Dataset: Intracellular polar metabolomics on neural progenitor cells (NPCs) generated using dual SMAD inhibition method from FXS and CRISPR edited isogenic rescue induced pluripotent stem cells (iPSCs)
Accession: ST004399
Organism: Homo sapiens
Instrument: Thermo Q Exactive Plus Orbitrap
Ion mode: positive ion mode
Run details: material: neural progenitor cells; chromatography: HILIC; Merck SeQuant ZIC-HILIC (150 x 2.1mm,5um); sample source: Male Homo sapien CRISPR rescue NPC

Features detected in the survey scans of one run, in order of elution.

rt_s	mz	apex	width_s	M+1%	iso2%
429	117.139	6.1e4	19	-	-
429	160.901	5.4e4	7	-	-
429	388.254	5.2e4	20	-	-
430	124.041	2.6e5	31	-	-
430	162.103	2.3e5	29	-	-
430	294.202	1.8e5	34	-	-
430	810.132	1.7e5	16	-	-
430	132.149	1.7e5	87	-	-
430	166.064	1.1e5	73	-	-
430	151.097	1.1e5	44	-	-
430	103.039	1.0e5	16	-	-
430	183.080	8.0e4	17	-	-
430	147.149	6.9e4	14	-	-
430	204.179	6.9e4	20	-	-
430	106.053	6.3e4	33	-	-
430	172.112	5.1e4	9	-	-
432	261.126	4.6e5	21	-	-
432	173.092	4.2e5	16	-	-
432	150.077	1.9e5	54	-	-
432	161.165	1.7e5	114	-	-
432	240.180	1.6e5	107	-	-
432	175.086	6.7e4	39	-	-
432	160.133	4.7e4	13	-	-
433	139.018	4.9e5	11	-	-
433	276.066	1.8e5	9	-	-
433	177.095	5.9e4	24	-	-
435	150.128	1.5e5	26	-	-
435	385.128	1.3e5	16	-	-
435	416.373	1.2e5	39	-	-
435	128.082	5.3e4	16	-	-
435	157.170	4.8e4	9	-	-
436	166.053	3.8e5	13	-	-
436	402.144	1.8e5	17	-	-
436	101.017	1.2e5	10	-	-
436	247.128	6.5e4	6	-	-
436	296.045	5.8e4	10	-	-
436	202.155	4.5e4	16	-	-
437	212.212	1.4e5	24	-	-
437	186.160	7.1e4	27	-	-
437	218.128	6.4e4	27	-	-
437	124.052	5.8e4	10	-	-
439	284.196	1.6e5	20	-	-
439	428.275	1.4e5	26	-	-
439	134.117	8.7e4	56	-	-
439	200.139	7.2e4	7	-	-
439	115.050	5.2e4	9	-	-
440	206.102	7.0e4	24	-	-
440	207.017	6.7e4	36	-	-
440	223.107	4.8e4	14	-	-
440	114.128	4.4e4	21	-	-
442	344.090	3.5e5	9	-	-
442	91.054	2.1e5	10	-	-
442	138.055	1.5e5	49	-	-
442	277.199	1.3e5	47	-	-
442	269.039	1.3e5	10	-	-
442	98.984	1.1e5	10	-	-
442	203.102	1.0e5	19	-	-
442	169.133	8.6e4	40	-	-
442	428.994	7.7e4	7	-	-
442	119.060	7.6e4	50	-	-
442	163.098	7.6e4	14	-	-
442	137.107	7.4e4	14	-	-
442	250.987	7.0e4	9	-	-
442	206.129	6.2e4	33	-	-
442	149.107	5.5e4	10	-	-
442	97.040	5.0e4	10	-	-
442	196.014	5.0e4	13	-	-
442	230.102	4.9e4	17	-	-
442	226.107	4.7e4	6	-	-
443	247.057	5.9e5	11	-	-
443	194.085	3.4e5	19	-	-
443	101.108	2.5e5	122	-	-
443	259.092	2.1e5	10	-	-
443	182.033	1.8e5	36	-	-
443	118.082	1.4e5	20	-	-
443	80.948	1.1e5	37	-	-
443	161.096	9.2e4	14	-	-
443	208.133	8.4e4	19	-	-
443	333.168	8.3e4	9	-	-
443	313.175	7.7e4	39	-	-
443	143.003	7.5e4	30	-	-
443	240.142	6.5e4	33	-	-
443	429.207	6.5e4	9	-	-
443	222.123	6.2e4	13	-	-
443	128.143	6.0e4	11	-	-
443	365.207	5.9e4	16	-	-
443	164.082	5.8e4	17	-	-
443	117.066	5.7e4	17	-	-
443	189.113	5.6e4	13	-	-
445	158.154	3.6e5	24	-	-
445	212.084	2.4e5	19	-	-
445	118.091	1.5e5	19	-	-
445	227.102	9.1e4	63	-	-
445	127.050	7.8e4	40	-	-
445	270.148	7.1e4	13	-	-
445	91.095	6.9e4	19	-	-
445	241.032	5.8e4	9	-	-
445	170.064	5.2e4	29	-	-
446	205.068	2.6e5	16	-	-
446	260.123	2.1e5	10	-	-
446	168.076	2.1e5	9	-	-
446	212.103	1.8e5	37	-	-
446	212.081	9.0e4	19	-	-
446	222.097	8.3e4	20	-	-
446	122.086	6.9e4	23	-	-
447	188.092	1.0e5	137	-	-
447	122.096	5.9e4	26	-	-
447	254.069	4.8e4	7	-	-
449	267.137	5.1e5	13	-	-
449	215.094	1.2e5	32	-	-
449	180.129	4.4e4	11	-	-
449	366.139	4.0e4	7	-	-
449	198.965	4.0e4	11	-	-
450	262.128	3.0e5	10	-	-
450	230.186	2.1e5	11	-	-
450	200.007	9.3e4	26	-	-
450	186.076	9.3e4	47	-	-
450	287.059	9.2e4	10	-	-
450	94.045	8.7e4	36	-	-
450	282.119	8.0e4	32	-	-
450	264.107	5.4e4	10	-	-
452	212.086	2.8e5	16	-	-
452	129.055	1.5e5	14	-	-
452	322.106	1.3e5	11	-	-
452	236.149	9.2e4	17	-	-
452	196.007	9.1e4	26	-	-
452	147.065	9.1e4	10	-	-
452	304.086	9.1e4	11	-	-
452	152.107	5.4e4	17	-	-
453	183.086	1.6e5	11	-	-
453	119.049	1.3e5	23	-	-
453	115.957	6.6e4	14	-	-
455	198.010	2.9e5	27	-	-
455	91.055	2.8e5	14	-	-
455	194.010	1.3e5	20	-	-
455	165.076	1.2e5	11	-	-
455	219.097	6.9e4	10	-	-
455	275.135	5.7e4	14	-	-
455	339.047	5.4e4	6	-	-
456	287.043	3.6e5	11	-	-
456	391.053	3.4e5	11	-	-
456	181.037	1.7e5	11	-	-
456	158.981	1.3e5	26	-	-
456	707.074	1.3e5	13	-	-
456	289.041	1.2e5	9	-	-
456	505.047	9.5e4	10	-	-
456	154.980	8.7e4	21	-	-
456	452.044	8.7e4	6	-	-
456	554.056	8.1e4	10	-	-
456	550.062	7.6e4	9	-	-
456	183.076	6.9e4	23	-	-
456	160.076	6.7e4	13	-	-
456	248.113	6.5e4	29	-	-
456	397.044	6.3e4	6	-	-
456	662.060	5.3e4	9	-	-
456	79.229	4.9e4	9	-	-
456	347.953	4.8e4	7	-	-
457	448.050	6.2e5	11	-	-
457	177.043	6.1e5	11	-	-
457	179.040	5.8e5	11	-	-
457	497.059	5.7e5	11	-	-
457	717.060	5.4e5	11	-	-
457	285.046	5.3e5	11	-	-
457	709.072	5.2e5	11	-	-
457	342.044	3.8e5	11	-	-
457	393.050	3.7e5	11	-	-
457	126.103	3.7e5	7	-	-
457	283.049	3.3e5	11	-	-
457	442.059	3.1e5	11	-	-
457	503.050	2.9e5	11	-	-
457	719.057	2.4e5	10	-	-
457	395.047	2.4e5	10	-	-
457	450.047	2.2e5	13	-	-
457	495.062	1.9e5	11	-	-
457	389.056	1.7e5	11	-	-
457	344.041	1.0e5	10	-	-
457	605.062	9.2e4	9	-	-
457	607.059	9.0e4	10	-	-
457	721.054	7.8e4	9	-	-
457	603.064	7.8e4	6	-	-
457	660.062	7.6e4	10	-	-
457	232.043	7.4e4	6	-	-
457	401.158	7.2e4	19	-	-
457	230.046	7.1e4	7	-	-
457	609.056	7.0e4	11	-	-
457	658.065	6.6e4	9	-	-
457	195.076	5.1e4	23	-	-
457	231.097	4.6e4	14	-	-
457	181.061	4.4e4	9	-	-
460	274.092	4.2e5	13	12	-
460	127.087	3.8e5	11	-	-
460	114.055	3.4e5	71	-	-
460	142.050	1.2e5	51	-	-
460	346.124	1.0e5	7	-	-
460	201.160	7.4e4	23	-	-
460	118.090	7.1e4	9	-	-
460	174.076	6.4e4	21	-	-
460	140.034	6.0e4	17	-	-
460	113.035	5.6e4	13	-	-
462	137.046	5.2e5	39	-	-
462	156.984	4.5e5	24	-	-
462	310.113	3.5e5	16	-	-
462	292.102	1.6e5	11	-	-
462	180.087	1.6e5	64	-	-
462	97.029	1.0e5	20	-	-
462	220.118	9.8e4	20	-	-
462	160.061	6.8e4	16	-	-
462	225.087	6.2e4	27	-	-
463	239.139	5.1e5	43	-	-
463	247.140	2.8e5	14	-	-
463	195.080	2.8e5	7	-	-
463	213.094	1.8e5	30	-	-
463	164.092	1.3e5	66	-	-
463	191.102	1.2e5	7	-	-
463	215.102	1.1e5	84	-	-
463	268.092	7.8e4	17	-	-
463	383.217	7.5e4	36	-	-
463	157.061	6.5e4	20	-	-
463	150.055	6.5e4	46	-	-
465	205.068	4.2e5	10	-	-
465	349.117	2.4e5	9	-	-
465	141.006	1.6e5	37	-	-
465	174.087	1.0e5	17	-	-
465	184.030	9.5e4	33	-	-
465	200.092	9.4e4	34	-	-
465	268.089	8.7e4	30	-	-
465	213.159	8.5e4	63	-	-
465	219.105	5.3e4	14	-	-
465	120.081	4.6e4	16	-	-
466	380.111	3.1e5	13	-	-
466	263.073	2.6e5	10	-	-
466	180.138	1.7e5	21	-	-
466	284.196	1.4e5	17	-	-
466	328.113	1.2e5	9	-	-
466	222.116	1.2e5	46	-	-
466	268.118	8.3e4	29	-	-
466	202.155	6.4e4	11	-	-
466	124.052	6.1e4	9	-	-
467	164.029	2.7e5	14	-	-
467	217.061	1.4e5	6	-	-
467	428.275	1.3e5	24	-	-
467	283.075	1.1e5	10	-	-
467	216.086	6.9e4	29	-	-
467	384.088	6.8e4	7	-	-
467	230.102	6.4e4	16	-	-
467	286.139	6.2e4	17	-	-
469	154.134	5.9e5	73	-	-
469	162.076	5.7e5	34	-	-
469	251.123	4.2e5	13	-	-
469	141.121	2.7e5	29	-	-
469	198.043	1.9e5	10	-	-
469	168.149	1.6e5	27	-	-
469	214.067	1.6e5	10	-	-
469	118.083	1.5e5	19	-	-
469	260.171	1.2e5	11	-	-
469	228.086	1.1e5	11	-	-
469	401.214	1.0e5	10	-	-
469	213.142	9.9e4	26	-	-
469	667.134	6.1e4	6	-	-
469	278.247	5.9e4	7	-	-
469	207.076	5.4e4	13	-	-
469	105.106	5.2e4	14	-	-
470	103.059	1.7e5	11	-	-
470	118.065	1.0e5	39	-	-
470	215.139	8.9e4	20	-	-
470	219.133	7.4e4	7	-	-
470	176.139	7.1e4	16	-	-
470	161.092	7.0e4	13	-	-
472	178.058	4.4e5	19	-	-
472	157.074	1.6e5	17	-	-
472	202.107	1.6e5	13	-	-
472	180.062	1.5e5	13	-	-
472	196.116	1.1e5	27	-	-
472	158.030	8.5e4	10	-	-
472	157.170	7.2e4	13	-	-
472	82.066	6.9e4	10	-	-
472	103.123	6.8e4	19	-	-
472	339.264	5.8e4	10	-	-
473	666.131	2.6e5	11	-	-
473	190.097	2.0e5	20	-	-
473	93.045	2.0e5	13	-	-
473	193.154	2.0e5	60	-	-
473	416.373	1.4e5	27	-	-
473	199.056	8.3e4	11	-	-
475	309.129	4.7e5	13	-	-
475	184.097	2.8e5	16	-	-
475	91.054	1.8e5	10	-	-
475	118.082	1.3e5	20	-	-
475	284.079	1.3e5	23	-	-
475	184.144	8.5e4	21	-	-
475	187.144	6.8e4	17	-	-
475	163.098	6.3e4	16	-	-
476	176.118	5.5e5	24	-	-
476	170.129	5.3e5	24	-	-
476	231.134	3.9e5	30	-	-
476	166.086	3.9e5	14	-	-
476	85.076	3.5e5	54	-	-
476	151.086	3.4e5	30	-	-
476	125.038	3.2e5	70	-	-
476	179.118	3.0e5	34	-	-
476	220.108	2.9e5	17	-	-
476	192.113	2.7e5	38	-	-
476	202.097	2.6e5	11	-	-
476	99.092	2.5e5	40	-	-
476	197.128	2.4e5	26	-	-
476	73.077	2.1e5	40	-	-
476	166.134	2.1e5	50	-	-
476	154.097	1.7e5	58	-	-
476	236.139	1.6e5	33	-	-
476	168.113	1.6e5	46	-	-
476	191.081	1.5e5	51	-	-
476	136.087	1.5e5	26	-	-
476	118.091	1.4e5	17	-	-
476	159.091	1.3e5	24	-	-
476	174.102	1.3e5	20	-	-
476	135.092	1.2e5	48	-	-
476	339.373	1.2e5	33	-	-
476	121.076	1.2e5	57	-	-
476	148.086	1.2e5	34	-	-
476	166.064	1.1e5	50	-	-
476	175.086	1.1e5	26	-	-
476	253.147	1.0e5	37	-	-
476	147.092	9.8e4	21	-	-
476	360.362	9.6e4	21	-	-
476	156.149	8.8e4	23	-	-
476	172.144	8.3e4	20	-	-
476	137.107	7.6e4	10	-	-
476	192.138	7.6e4	14	-	-
476	163.112	6.1e4	43	-	-
477	142.097	2.5e5	57	-	-
477	154.086	2.1e5	41	-	-
477	223.165	2.0e5	60	-	-
477	162.102	1.6e5	56	-	-
477	179.081	9.3e4	29	-	-
477	200.058	8.4e4	9	-	-
477	120.081	6.9e4	16	-	-
477	175.108	6.7e4	27	-	-
479	153.102	3.7e5	29	-	-
479	168.065	1.3e5	88	-	-
480	89.079	5.4e5	64	-	-
480	203.052	3.6e5	11	-	-
480	158.129	3.4e5	57	-	-
480	194.077	3.0e5	9	-	-
480	89.108	2.8e5	26	-	-
480	225.144	1.9e5	37	-	-
480	247.106	1.7e5	47	-	-
480	213.072	1.6e5	9	-	-
480	172.097	1.5e5	88	-	-
480	178.097	1.2e5	20	-	-
480	198.076	1.2e5	21	-	-
480	159.076	1.1e5	42	-	-
480	150.102	1.1e5	24	-	-
480	152.022	9.6e4	9	-	-
480	129.060	9.3e4	10	-	-
480	196.108	8.3e4	20	-	-
480	161.096	6.9e4	7	-	-
482	144.113	5.7e5	19	-	-
482	70.066	5.4e5	58	-	-
482	165.051	3.4e5	16	-	-
482	768.121	1.5e5	13	-	-
482	172.045	1.3e5	7	-	-
482	467.136	1.3e5	17	-	-
482	184.045	7.8e4	11	-	-
482	130.134	6.0e4	13	-	-
483	178.071	5.7e5	10	-	-
483	170.032	1.2e5	10	-	-
483	106.099	1.1e5	19	-	-
483	136.048	1.1e5	9	-	-
483	122.071	1.0e5	26	-	-
483	181.028	9.8e4	11	-	-
483	186.196	9.7e4	30	-	-
483	221.186	9.4e4	11	-	-
483	124.024	9.3e4	10	-	-
485	280.091	4.2e5	14	-	-
485	296.065	2.7e5	17	-	-
485	255.155	2.1e5	23	-	-
485	150.077	1.8e5	63	-	-
485	349.108	1.5e5	6	-	-
485	91.054	1.5e5	24	-	-
485	239.160	1.4e5	53	-	-
485	140.002	1.2e5	13	-	-
485	231.181	1.1e5	54	-	-
485	156.991	1.0e5	19	-	-
485	249.101	6.3e4	19	-	-
486	335.094	5.1e5	26	-	-
486	191.040	4.7e5	18	-	-
486	405.209	2.6e5	13	-	-
486	340.153	2.6e5	13	-	-
486	217.129	2.1e5	9	-	-
486	149.128	1.6e5	61	-	-
486	118.134	1.5e5	40	-	-
486	250.176	1.4e5	41	-	-
486	222.123	1.1e5	56	-	-
486	82.053	9.2e4	19	-	-
486	173.128	7.3e4	11	-	-
486	223.107	7.2e4	29	-	-
487	193.097	3.2e5	53	-	-
487	294.202	2.8e5	61	-	-
487	337.096	2.8e5	10	-	-
487	406.131	1.5e5	28	-	-
